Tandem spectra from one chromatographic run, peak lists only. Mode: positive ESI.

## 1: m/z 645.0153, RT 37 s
244.0262	30
252.9270	24
253.0320	29
260.8747	26
271.0695	27
315.0792	29
325.9951	23
330.8522	24
419.7884	29
472.8337	24
481.6604	30
491.9336	31
499.3818	29
508.5039	35
527.0934	25
527.3525	29
552.4325	25
592.4041	24
600.9283	27
624.0551	27
643.1783	30
645.0126	100

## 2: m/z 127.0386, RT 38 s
84.9584	100
85.0497	7
86.0588	6
98.9863	6
99.0118	11
100.9887	8
102.9698	42
104.9703	9
105.0310	8
110.0587	8
115.0306	11
120.9830	10
127.0375	92

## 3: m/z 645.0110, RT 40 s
126.0443	33
134.0431	18
150.0516	23
167.0819	20
280.0562	22
290.9065	18
313.1410	18
334.9343	18
345.0528	17
382.8548	27
386.3911	19
402.9848	16
502.9667	29
515.0619	22
560.7739	30
566.6646	19
580.8234	18
587.3881	18
590.8964	20
595.9467	17
641.5118	21
645.0078	100

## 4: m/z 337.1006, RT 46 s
124.0765	50
148.8987	89
176.9467	50
219.0194	53
220.1479	83
225.2195	75
237.1606	83
248.0299	58
259.0084	86
259.9312	64
261.0264	69
296.9390	81
331.2247	58
332.9787	100
335.2240	56

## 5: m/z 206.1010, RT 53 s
118.0638	10
142.0653	4
144.0805	14
146.0600	33
159.0952	5
170.0608	5
188.0709	100
189.0734	9

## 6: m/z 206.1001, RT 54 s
118.0641	9
132.0815	7
144.0790	6
146.0595	40
159.0924	9
170.0598	10
188.0706	100
189.0728	13

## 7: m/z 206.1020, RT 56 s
118.0643	6
144.0805	12
146.0598	34
147.0634	5
159.0931	9
170.0625	6
188.0710	100
189.0739	17

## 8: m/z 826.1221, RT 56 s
126.0528	6
158.0827	6
188.0707	11
205.0972	22
331.9551	7
404.8636	7
413.0274	7
461.3729	6
477.0082	8
488.8187	6
515.9775	10
516.9357	11
540.0057	8
620.4404	10
621.9458	10
622.0295	100
622.9789	6
623.0443	13
644.0350	6
667.9020	7
685.7833	6
704.0157	8

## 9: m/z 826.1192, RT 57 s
130.0681	7
159.0389	6
188.0732	19
203.0473	10
205.0986	23
216.0777	8
247.9404	7
248.9169	10
291.9244	8
393.9763	6
436.1306	7
507.9692	9
510.1094	10
555.0547	8
567.4307	7
570.9548	8
621.9667	18
622.0248	100
644.0112	7
645.0345	11
684.3458	17
686.9626	7

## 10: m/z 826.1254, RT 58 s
113.9463	6
140.0691	6
188.0673	17
189.0722	9
205.0575	6
205.0986	36
398.9078	7
424.9778	7
444.3394	7
468.4387	6
478.4027	8
488.9028	7
490.4537	6
513.4813	5
532.7245	6
581.5168	7
622.0291	100
623.0346	18
638.0650	8
644.0034	11
659.6044	7
738.7736	6

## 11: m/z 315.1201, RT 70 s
97.0881	10
98.0207	8
112.9870	9
129.1017	8
149.0598	100
150.0607	12
157.9180	8
170.0376	8
172.0869	7
210.9044	6
210.9586	10
234.9511	6
237.0335	12
252.9508	7
253.2157	8
254.9174	6
257.0990	7
263.0833	7
270.8431	7
297.9299	7
302.1742	7
313.0166	13

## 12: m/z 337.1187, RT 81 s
117.9946	78
160.0886	69
205.0533	63
230.9896	100
237.0277	69
270.1087	66
283.0756	56
289.8828	53
298.0151	66
319.0114	63

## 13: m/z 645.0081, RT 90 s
216.0685	17
337.1082	13
394.2964	23
395.9640	15
420.4317	25
422.9086	24
434.0651	18
448.3177	15
452.4355	18
500.8443	26
510.9214	22
513.6508	26
519.2797	13
520.5142	17
533.8455	13
549.1070	14
553.8640	17
559.8937	15
572.7916	20
582.4193	16
585.3606	28
645.0110	100

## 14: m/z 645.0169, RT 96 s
179.0089	16
217.0820	12
303.0783	12
305.9561	17
365.1148	12
384.8645	16
415.9778	12
425.8858	13
432.0530	14
468.0187	14
487.0589	11
493.0869	11
501.8278	12
507.2772	11
518.8264	17
531.4744	14
531.9801	13
536.4792	14
565.5443	12
621.5859	13
641.4980	15
645.0079	100

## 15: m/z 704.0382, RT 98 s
259.9156	6
288.9351	7
341.0940	6
390.8332	7
437.9744	6
442.0035	6
445.9468	5
511.4692	6
522.1520	7
539.2292	5
542.3966	6
592.8239	7
597.9578	5
608.2799	5
610.5035	6
622.0277	12
643.7608	6
644.0146	100
644.7079	6
645.0202	21
645.8528	7
649.2828	6

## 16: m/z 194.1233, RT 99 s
93.0691	20
116.9877	16
135.0435	100
136.0474	14
136.9378	26
159.0028	28
166.1071	19
169.9570	18
170.9789	64
177.9221	16

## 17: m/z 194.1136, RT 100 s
98.9869	7
113.9433	10
135.0090	9
135.0434	28
136.0454	15
153.0742	12
188.9822	9
194.1170	100

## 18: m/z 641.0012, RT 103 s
156.0960	55
205.0946	60
211.9752	47
310.0086	68
330.9753	66
339.2329	79
347.0202	79
382.9771	100
413.9498	55
438.8899	47
457.7108	49
473.2792	60
480.0588	62
517.0308	47
535.1050	47
548.5654	53
560.4207	49
599.8081	47
603.0228	62
613.3964	70
639.3250	49
641.0023	79

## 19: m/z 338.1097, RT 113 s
206.9324	20
219.0250	18
243.0325	32
270.9074	30
281.1201	18
298.9883	17
303.0561	29
305.0929	33
310.9122	17
312.9345	26
316.0958	40
331.0495	37
331.6928	25
338.1062	100

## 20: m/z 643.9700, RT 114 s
75.0449	54
124.0875	56
129.0522	46
155.0010	60
186.0720	48
252.9295	50
299.9810	64
303.8527	42
331.2149	48
384.3853	54
410.6949	78
415.8902	42
419.3030	50
429.9122	50
433.8051	56
441.3855	44
478.8543	44
485.8299	54
521.0966	60
522.5147	100
548.0068	60
641.4933	52

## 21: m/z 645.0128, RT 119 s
128.0296	60
228.9781	58
313.1960	60
322.0578	62
339.2161	60
350.9875	72
375.1182	75
376.8986	67
390.4756	62
393.1025	62
417.5061	82
420.2185	72
422.0948	78
431.8912	80
437.8879	85
441.1903	100
443.3688	67
485.9501	70
491.4927	87
503.8539	67
515.1951	62
585.2383	62

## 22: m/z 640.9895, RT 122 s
284.0636	31
293.0331	32
297.9340	41
344.9847	43
357.2134	28
366.1282	41
387.4019	48
387.8074	37
420.4679	56
439.8793	28
444.5205	48
458.8312	40
463.0075	36
467.5650	40
488.5003	29
500.0997	40
574.1606	40
602.0320	53
606.4774	40
611.0493	28
611.9951	32
640.9932	100

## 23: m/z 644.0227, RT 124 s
204.0875	78
234.9738	78
278.9899	63
279.9052	59
332.2963	66
362.0822	61
375.0279	63
411.4203	73
424.4127	78
427.9760	73
456.0514	63
465.0713	80
469.8640	61
485.3137	80
519.2921	76
519.5179	71
522.9258	83
524.9420	61
525.9118	78
527.9747	78
550.7639	66
590.4069	100

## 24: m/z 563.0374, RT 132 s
156.0146	12
206.9911	6
231.9931	6
253.0663	5
271.0237	12
293.0148	100
293.3534	6
294.0230	29
295.0127	6
300.0784	5
311.0258	11
329.0206	6
343.9596	7
344.9981	9
363.0117	7
364.0011	5
472.9507	6
482.9805	6
503.0523	8
508.4906	9
513.0214	7
531.1267	6

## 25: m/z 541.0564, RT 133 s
156.0105	43
157.0125	4
271.0334	100
272.0337	17
273.0339	8
364.3500	4
475.4676	6

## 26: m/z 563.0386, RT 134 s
140.0679	8
293.0137	100
294.0149	28
295.0128	12
296.0077	8
310.9915	8
311.0250	8
331.8505	9
348.7873	6
355.0211	7
364.0144	12
369.4244	8
380.1421	6
399.9866	9
406.9663	6
443.2870	7
454.4958	7
460.0921	8
469.3714	6
477.1722	6
515.8981	7
540.0801	6

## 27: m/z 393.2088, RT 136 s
86.0952	4
97.0254	5
109.0618	5
157.1120	6
185.9686	6
191.0408	4
210.1443	5
216.0877	12
229.1120	5
237.1173	6
285.9457	5
300.1173	10
301.1075	5
313.9583	5
317.9784	5
327.0092	5
333.8967	7
359.9020	9
360.3686	5
382.7874	5
388.1700	5
393.2087	100

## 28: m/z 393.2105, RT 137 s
86.0962	8
98.0582	7
210.9252	7
245.1156	6
247.9945	6
256.1577	10
271.0083	6
285.1623	7
295.9935	6
303.1815	7
312.1073	9
319.0068	9
324.7585	7
342.9738	7
343.9395	7
348.0051	7
348.7142	6
357.9465	6
371.0869	8
374.1221	6
384.7068	7
393.2082	100

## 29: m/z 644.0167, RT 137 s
186.0733	9
204.0848	17
212.9714	15
233.9022	9
294.8475	10
403.6877	9
405.9543	9
462.9292	9
477.2754	9
492.9199	10
496.9547	10
529.3242	9
533.8146	8
567.3188	9
569.5306	9
582.9624	9
583.5392	11
589.0848	10
596.4373	11
603.0258	9
617.0017	9
644.0137	100

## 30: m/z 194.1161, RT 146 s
109.9577	6
115.9992	5
135.0036	4
135.0240	6
135.0444	30
154.9389	8
161.0848	8
176.9754	6
183.0287	9
190.9626	5
194.1177	100

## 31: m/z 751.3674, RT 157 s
98.0576	8
126.0535	13
138.0541	53
139.0548	15
144.0648	8
168.0659	51
186.0745	28
187.1440	7
199.1093	25
204.0840	54
205.0897	15
227.1696	9
234.1127	7
312.1938	13
347.1923	10
366.1389	100
367.1439	31
545.2918	45
546.3055	13
594.4589	7
622.5882	9
670.3363	15

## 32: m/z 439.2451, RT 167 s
147.0436	100
148.0473	8
155.1121	7
204.0197	7
204.1060	44
205.0951	6
221.1277	7
257.9800	6
274.1917	11
275.1769	28
276.1815	7
292.2019	90
293.2031	13
331.2215	7
337.2323	8
341.1313	6
357.2419	6
368.9494	6
377.0402	7
377.4344	6
396.2437	6
439.2454	66

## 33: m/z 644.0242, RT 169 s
140.0737	62
194.0005	47
268.1309	45
326.9987	58
332.9444	45
335.8965	55
340.8471	49
341.2393	74
379.9055	47
382.9160	53
384.0181	47
430.3957	68
462.1052	49
486.9794	58
521.4995	57
547.9134	51
576.6373	53
589.1407	55
599.4722	92
602.0247	100
620.0288	81
641.0057	49

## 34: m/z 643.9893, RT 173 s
80.9506	56
145.0967	56
188.0289	71
206.9325	66
210.9245	66
247.0922	88
285.9525	76
287.8820	54
301.1689	56
363.0410	59
378.9060	59
396.0353	68
431.9244	80
468.2968	78
475.4279	61
499.8528	66
540.8562	61
556.9722	80
574.0372	56
582.6949	100
622.0358	88
628.1249	56

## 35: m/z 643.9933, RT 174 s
240.9497	41
269.1823	37
330.8997	30
331.3080	30
375.1431	31
376.1569	42
417.1491	34
447.1063	29
491.4138	38
494.9582	29
502.8824	29
507.1733	33
515.3998	33
535.1506	29
535.7073	35
562.4997	30
589.8351	29
594.2905	30
603.3441	33
606.4927	29
630.2596	33
641.0190	100

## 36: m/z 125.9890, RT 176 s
84.9583	100
85.9594	6
102.9697	9
108.0418	5
109.0255	7
110.9769	7

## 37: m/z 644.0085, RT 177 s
168.0711	6
213.1109	6
273.1704	7
313.8688	6
314.9984	5
337.1162	10
477.9870	5
514.6957	8
517.8853	6
520.7299	6
524.0153	5
525.1603	6
534.0377	6
537.9579	6
550.3391	6
558.3041	5
571.1432	6
583.5591	6
600.4555	6
606.4832	6
637.8989	5
644.0115	100

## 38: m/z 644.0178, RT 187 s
83.0207	48
175.0786	54
188.1074	60
298.9478	52
318.9549	90
337.2000	52
349.8960	54
353.9437	44
383.9043	58
386.8508	44
418.9162	48
466.8831	79
488.2222	56
489.0916	60
502.7314	58
523.9538	56
549.6904	60
576.4547	58
580.1081	67
584.9529	48
614.4803	62
641.0012	100

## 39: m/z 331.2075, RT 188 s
138.0664	7
139.1103	7
149.0621	18
177.1077	6
186.0049	8
191.0164	8
197.1180	6
201.0106	8
214.9211	6
215.0732	6
241.0943	6
262.9489	6
279.0233	6
280.0453	9
311.1925	7
311.2195	6
314.0240	11
321.3977	7
324.9474	7
329.1601	8
329.1929	14
331.2083	100

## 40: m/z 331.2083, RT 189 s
95.0522	6
123.0803	7
124.0366	6
149.0413	4
153.0269	8
153.0712	6
176.0962	5
192.9496	6
203.1147	7
210.9359	5
216.9075	4
223.9562	7
235.2639	6
243.9855	6
250.9876	5
270.0890	5
285.6907	9
301.1400	5
304.9596	5
309.0718	7
329.1895	13
331.2104	100

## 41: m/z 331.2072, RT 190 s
85.0285	5
110.0724	5
125.0624	6
134.0272	5
136.0739	4
149.0601	17
161.0141	5
169.0836	4
177.0110	6
181.1321	4
198.0613	5
205.0040	6
210.1155	5
219.0171	5
224.9047	8
255.0883	6
259.8576	4
269.9650	5
283.0071	4
307.8926	6
329.1920	14
331.2096	100

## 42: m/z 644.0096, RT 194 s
83.0213	8
199.9707	10
200.9510	7
202.1292	9
212.1035	8
273.0769	8
323.2436	8
348.1348	10
407.8906	8
455.6732	9
474.9838	8
495.3526	13
501.3136	8
507.9901	8
513.4979	8
543.9293	7
552.5790	9
583.8354	10
612.7144	12
637.6401	8
641.0159	21
644.0173	100

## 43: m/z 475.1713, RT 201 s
221.0954	4
225.1669	4
227.1283	4
228.8822	5
229.0569	6
233.9456	5
236.9625	5
239.1150	6
249.1588	6
254.0689	5
271.1412	11
299.1403	100
300.1363	9
310.9882	4
315.1545	5
319.3764	4
334.9229	5
344.1143	6
346.9229	5
349.8082	5
360.0497	5
404.1673	4

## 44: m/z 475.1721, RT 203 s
150.0543	12
162.1211	7
207.0659	8
211.1223	11
225.1059	16
278.8956	12
299.1410	100
299.7086	7
300.1405	24
301.1449	10
303.1292	10
314.8528	7
329.9813	8
352.0719	7
356.2403	8
368.1062	8
395.6665	9
422.9155	8
434.0925	7
452.8999	7
453.9938	8
475.1707	54

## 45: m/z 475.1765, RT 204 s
99.9881	9
128.9857	6
150.0904	9
199.1147	6
213.9484	6
244.0313	7
265.1552	7
271.1490	9
272.1557	6
273.0995	6
290.0582	8
298.0133	8
298.1245	6
299.1405	100
300.1444	17
303.0165	7
303.9296	7
385.2300	7
392.0218	6
405.6681	7
429.0251	7
447.4081	8

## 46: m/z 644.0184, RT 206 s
221.0515	8
221.9997	8
257.9011	9
281.2798	9
329.8896	15
336.1443	10
389.1033	9
398.8951	13
400.0806	9
429.7503	10
474.5732	12
480.9535	11
536.0913	9
547.8625	10
547.9821	10
559.8046	12
559.8521	8
560.8018	9
583.6039	9
609.3851	13
615.2571	11
644.0164	100

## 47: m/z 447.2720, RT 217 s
140.0635	6
155.0018	7
172.1213	5
213.1511	6
241.1105	4
271.2047	5
296.0698	6
300.9732	6
338.7176	5
342.1550	6
353.1791	5
358.6813	7
374.6638	6
385.4264	5
392.8267	5
399.0662	12
404.2575	5
413.0883	5
422.7902	4
433.2250	5
442.4605	5
447.2734	100

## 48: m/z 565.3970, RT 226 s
99.9878	10
111.0211	9
133.0878	9
144.0797	10
145.1013	9
210.1268	14
298.8969	11
338.2110	10
392.1421	10
424.1152	12
447.7988	11
467.4409	11
481.5779	14
482.0225	10
486.9721	10
490.0287	12
494.9651	9
496.9456	10
514.0113	11
562.3033	22
563.1946	12
565.3953	100

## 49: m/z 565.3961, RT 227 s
99.9858	7
117.8902	9
129.0710	8
211.1529	9
221.1275	8
252.1003	10
265.1718	11
295.2051	7
299.1377	7
354.2526	8
380.3851	8
405.4001	7
425.6740	9
448.9684	7
452.9744	8
458.2800	8
461.9258	7
463.1202	7
487.5638	8
511.5207	7
552.0270	8
565.3976	100

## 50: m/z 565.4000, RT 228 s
83.0419	8
146.0943	9
181.0551	11
199.1494	8
243.1575	9
247.9822	9
266.0271	9
326.8804	9
331.3836	11
353.0759	9
353.1572	8
358.9522	9
444.1765	11
455.0005	9
463.0438	12
469.9952	9
478.2260	8
507.8972	11
537.9717	10
542.2214	8
546.8818	8
565.3967	100

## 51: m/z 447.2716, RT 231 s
86.0971	7
100.9907	9
130.9998	7
140.0590	7
197.1343	9
211.0922	8
248.0656	9
314.0654	7
322.3904	11
325.2075	7
341.4101	10
342.9361	8
349.9083	7
358.1111	10
359.1726	11
383.1150	8
399.9423	7
402.0842	9
405.4925	7
420.0469	11
445.2141	7
447.2722	100

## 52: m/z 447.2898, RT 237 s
80.9495	8
136.1158	5
145.0838	5
194.8733	5
227.0681	8
271.0407	5
324.2732	5
327.7516	8
341.0366	6
343.0997	7
359.2500	5
364.1809	5
366.1116	5
367.0555	6
369.0735	7
377.0949	5
391.9367	6
406.0975	6
411.0824	5
426.4865	6
445.2763	5
447.2917	100

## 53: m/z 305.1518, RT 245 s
98.9735	4
116.9836	5
119.0847	6
159.0018	5
175.1481	4
177.0069	16
187.1175	4
195.0195	10
207.1092	3
211.1501	4
213.1604	5
213.1927	3
219.0149	3
226.9039	4
235.0285	3
247.1702	6
251.0984	5
253.1173	4
266.1408	5
269.1117	5
287.1427	9
305.1512	100

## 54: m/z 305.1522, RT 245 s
83.0858	4
95.0899	4
123.1149	4
145.1008	4
177.0079	6
194.9036	4
197.0191	4
202.0671	4
213.1021	4
224.1211	4
231.0678	4
233.0961	7
246.1041	4
253.0129	4
255.0383	7
260.9568	4
265.0340	4
269.1031	9
287.1387	10
296.1423	5
302.1800	4
305.1522	100

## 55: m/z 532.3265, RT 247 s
89.0576	27
102.0680	34
133.0871	56
134.1020	11
166.0857	18
172.0947	12
187.9465	11
190.1169	12
221.0416	11
243.1537	11
270.9348	11
314.1049	11
329.1104	14
332.9579	11
357.1768	13
406.0133	13
414.2744	12
431.2684	11
501.3423	11
512.3672	13
514.1866	17
532.3192	100

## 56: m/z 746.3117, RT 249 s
95.0814	5
121.9812	6
209.1095	5
238.1104	7
284.1205	5
287.1439	5
297.1227	65
298.1379	10
299.1337	12
343.1588	5
495.5667	7
510.2105	8
523.2344	9
538.2437	8
583.2556	100
584.2568	32
585.2300	6
585.2692	7
608.2558	5
727.3165	9
730.3137	5
746.3067	49

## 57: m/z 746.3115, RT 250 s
196.1024	4
249.1306	4
271.1033	6
297.1229	77
298.1270	16
299.1375	7
465.2333	4
563.8049	4
583.1981	5
583.2524	100
584.2574	34
585.2572	12
727.2731	4
742.9247	4
746.3149	27

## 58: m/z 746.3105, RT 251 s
102.0686	11
133.0849	6
195.0742	5
229.9013	4
269.1192	4
285.1293	5
297.1232	54
298.1305	14
299.1352	14
330.1655	6
461.1999	4
466.2143	5
523.2182	5
565.1222	5
583.1840	7
583.2529	100
584.2540	25
585.2667	11
611.3245	5
743.4006	6
743.4334	10
746.3129	29

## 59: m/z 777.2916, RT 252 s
80.0547	8
109.1011	8
229.1347	7
256.1606	8
285.1221	12
299.1376	100
300.1435	30
303.1260	9
381.1730	7
413.0081	7
425.4890	7
430.0909	7
447.9825	7
475.1745	9
476.1682	8
668.7664	8
683.3928	7
684.6658	9
684.8649	7
765.1966	8
773.4583	7
775.4603	10

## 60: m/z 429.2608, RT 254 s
85.0278	5
86.0944	4
95.0882	4
150.1035	4
217.9938	4
233.0875	5
237.1436	4
243.1237	4
288.9344	5
304.0902	4
304.1218	4
335.2324	5
350.1097	4
353.2561	9
355.2766	4
359.1135	5
367.2574	5
371.2536	6
416.2479	5
426.7583	14
427.2995	4
429.2589	100

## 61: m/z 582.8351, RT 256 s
80.0536	18
89.0590	68
131.0718	17
133.0852	100
137.0671	14
144.0778	31
146.0940	28
155.0994	20
166.0868	27
177.1111	35
178.1139	16
207.0550	14
210.1194	22
219.1127	14
221.1318	23
232.1274	23
236.1252	14
294.8281	16
343.8398	17
349.1783	21
561.3669	13
574.4830	15

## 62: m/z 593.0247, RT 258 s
80.0535	29
87.0427	25
89.0589	92
102.0673	43
111.0732	8
117.0901	18
124.0807	42
133.0854	100
134.0887	11
144.0801	12
146.0934	33
155.0990	32
166.0932	11
168.1087	16
175.0892	13
177.1115	74
178.1164	14
188.1029	15
199.1249	22
221.1389	40
243.1537	21
254.1419	10

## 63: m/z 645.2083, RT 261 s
80.0542	27
89.0597	62
90.0603	9
102.0670	19
107.0714	13
124.0797	42
131.0688	11
133.0873	100
144.0787	13
146.0944	18
155.0995	17
166.0877	10
168.1074	27
177.1139	38
188.1033	17
190.1249	10
199.1269	10
221.1419	19
235.8195	9
243.1565	13
265.1727	9
309.1780	20

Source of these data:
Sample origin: Homo sapiens
Instrument: impact
Method: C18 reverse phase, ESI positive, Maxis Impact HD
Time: day 0
Material: feces
Clinical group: healthy
Extract: ethanol-water (9:1)
Study: Malawi Legume Study
